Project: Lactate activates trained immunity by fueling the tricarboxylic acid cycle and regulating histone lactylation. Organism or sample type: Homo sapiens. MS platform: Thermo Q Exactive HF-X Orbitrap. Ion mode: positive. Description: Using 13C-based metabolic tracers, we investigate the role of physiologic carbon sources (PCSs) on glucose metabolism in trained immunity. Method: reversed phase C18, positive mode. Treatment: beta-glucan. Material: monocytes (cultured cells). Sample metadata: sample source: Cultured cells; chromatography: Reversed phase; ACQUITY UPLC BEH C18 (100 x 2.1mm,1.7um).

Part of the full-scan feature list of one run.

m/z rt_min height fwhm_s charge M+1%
564.3586 5.20 1.2e5 3 1 28
547.3327 5.20 3.5e4 3 1 29
616.8200 5.20 2.0e4 3 2 42
569.3140 5.20 1.1e4 3 - -
399.2597 5.20 4.9e4 4 1 24
616.5692 5.21 1.6e4 4 1 16
499.2995 5.21 1.3e4 4 3 113
539.2588 5.21 2.4e4 3 2 55
502.7846 5.23 2.7e4 4 2 49
506.5067 5.23 1.1e4 3 2 48
633.3234 5.24 2.4e4 3 1 34
498.7041 5.24 1.4e4 4 2 44
518.7929 5.24 1.1e4 4 2 44
480.0065 5.24 1.0e4 6 - -
465.8501 5.25 1.7e4 4 - -
429.5840 5.25 1.2e4 4 3 62
581.8102 5.26 1.4e5 4 2 81
415.7523 5.26 3.5e4 3 2 36
493.7793 5.26 2.3e4 4 2 56
415.5785 5.26 2.0e4 4 3 62
648.3793 5.26 1.9e4 4 1 26
518.6105 5.26 1.6e4 4 3 78
465.6496 5.26 1.4e4 3 - -
596.2813 5.26 9.2e3 4 2 59
529.2529 5.26 1.4e5 3 2 50
582.5622 5.26 5.6e4 4 - -
572.8137 5.26 3.1e4 3 2 68
556.7989 5.26 1.2e4 4 - -
548.9432 5.26 1.1e4 3 3 104
643.8723 5.26 9.9e3 3 2 70
574.3442 5.27 5.9e4 3 1 29
565.9623 5.27 2.9e4 3 3 90
518.9316 5.27 2.3e4 4 3 90
564.2512 5.27 1.3e4 4 3 81
555.7075 5.27 1.0e4 3 2 68
570.2931 5.28 2.2e4 4 3 92
583.3810 5.28 1.2e4 3 1 33
464.2058 5.29 1.1e5 4 1 22
426.1613 5.30 9.1e3 4 - -
444.7623 5.31 1.4e4 19 - -
494.2149 5.32 5.7e4 4 1 27
561.6237 5.32 2.2e4 3 3 83
393.2016 5.32 1.5e4 5 1 23
538.2508 5.32 1.5e4 3 - -
466.2212 5.32 1.3e4 4 1 28
431.2442 5.33 1.2e4 3 2 57
444.2213 5.33 1.1e4 4 - -
488.2393 5.34 1.2e5 4 2 47
534.6022 5.34 1.5e4 3 3 70
549.6262 5.34 1.4e4 5 3 86
608.3851 5.34 7.4e4 4 1 31
544.1961 5.34 3.5e4 4 1 27
452.1677 5.34 3.5e4 4 1 23
591.3584 5.34 2.6e4 4 1 27
601.9997 5.34 2.1e4 3 3 79
618.7319 5.34 9.6e3 4 - -
432.9340 5.35 3.4e4 4 3 76
618.9322 5.35 1.4e4 4 - -
564.8400 5.35 1.1e4 3 2 67
619.1327 5.35 1.0e4 5 - -
618.3449 5.36 4.9e4 3 1 24
434.1951 5.36 4.2e4 3 - -
603.2930 5.36 1.7e4 52 - -
427.2239 5.37 2.6e4 3 2 49
521.5619 5.37 1.0e4 3 - -
576.3024 5.38 2.9e4 6 1 31
478.2199 5.38 1.5e4 5 1 31
529.7448 5.38 1.4e4 4 2 50
642.9865 5.38 1.1e4 4 3 96
448.2092 5.38 1.1e4 3 - -
480.2007 5.39 2.5e4 4 1 29
441.9037 5.39 1.6e4 4 3 45
491.2168 5.39 1.5e4 4 - -
611.1960 5.39 1.4e4 4 1 26
516.2010 5.39 1.2e4 10 1 25
444.5116 5.39 1.4e4 20 - -
417.2338 5.39 9.3e3 3 1 35
567.8474 5.40 1.1e4 4 2 46
635.0220 5.42 1.9e4 3 3 90
502.2658 5.42 1.9e4 3 1 27
488.2058 5.42 1.3e4 4 1 28
505.0747 5.42 1.1e4 6 - -
603.3160 5.42 9.9e4 4 3 104
413.2754 5.42 3.7e4 4 1 22
492.2009 5.42 3.5e4 3 1 20
631.3417 5.42 2.7e4 7 2 49
631.5924 5.42 2.7e4 6 - -
518.2166 5.42 2.6e4 7 1 29
570.2822 5.42 2.1e4 102 - -
631.0910 5.42 2.0e4 6 1 26
564.7653 5.42 2.0e4 5 2 58
505.2755 5.42 1.8e4 6 - -
399.2596 5.42 1.6e4 4 1 27
505.4759 5.42 1.5e4 5 - -
506.2162 5.42 1.1e4 4 - -
640.4022 5.42 1.1e4 3 1 27
436.1735 5.42 1.1e4 5 1 24
505.6766 5.42 9.6e3 3 - -
400.1859 5.43 2.2e4 3 2 43
579.3055 5.43 1.6e4 4 2 40
